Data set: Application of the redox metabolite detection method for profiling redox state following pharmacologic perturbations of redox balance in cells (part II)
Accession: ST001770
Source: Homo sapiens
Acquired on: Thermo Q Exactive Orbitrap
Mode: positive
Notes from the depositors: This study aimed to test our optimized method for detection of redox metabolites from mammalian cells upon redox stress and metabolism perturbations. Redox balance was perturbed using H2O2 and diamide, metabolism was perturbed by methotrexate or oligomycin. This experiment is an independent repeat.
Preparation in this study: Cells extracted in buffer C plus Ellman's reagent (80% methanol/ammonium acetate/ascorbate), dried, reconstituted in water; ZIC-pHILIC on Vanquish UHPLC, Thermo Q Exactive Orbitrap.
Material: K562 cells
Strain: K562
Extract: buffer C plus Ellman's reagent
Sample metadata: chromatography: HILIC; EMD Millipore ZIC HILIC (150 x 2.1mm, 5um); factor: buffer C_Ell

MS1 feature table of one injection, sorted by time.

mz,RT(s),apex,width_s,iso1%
407.110,474,9.3e4,13,-
126.055,474,8.9e4,17,-
226.025,474,8.7e4,17,-
576.409,474,8.2e4,24,-
246.000,474,7.9e4,35,-
186.160,474,7.4e4,37,-
146.159,474,7.4e4,20,-
399.080,474,7.3e4,11,-
591.106,474,6.9e4,11,-
416.554,474,6.7e4,9,-
703.572,474,6.4e4,9,-
220.117,474,6.1e4,20,-
159.149,474,4.9e4,9,-
84.081,474,4.8e4,17,-
241.129,476,4.0e5,13,-
85.028,476,3.9e5,17,-
389.213,476,1.7e5,11,-
249.107,476,1.7e5,13,-
405.188,476,1.3e5,22,-
143.081,476,1.2e5,15,-
203.139,476,1.2e5,11,-
413.083,476,1.2e5,15,-
256.081,476,9.9e4,15,-
281.029,476,9.1e4,9,-
212.086,476,7.0e4,11,-
97.028,476,6.8e4,11,-
157.097,476,6.6e4,15,-
407.074,476,6.0e4,9,-
198.123,476,5.4e4,11,-
148.097,478,9.5e5,15,-
376.026,478,5.0e5,37,-
130.086,478,2.3e5,15,-
328.105,478,9.0e4,9,-
626.742,478,8.6e4,17,-
105.074,478,8.2e4,13,-
127.061,478,7.9e4,30,-
401.113,478,7.9e4,20,-
307.025,478,7.4e4,13,-
146.171,478,7.3e4,13,-
189.123,478,7.1e4,15,-
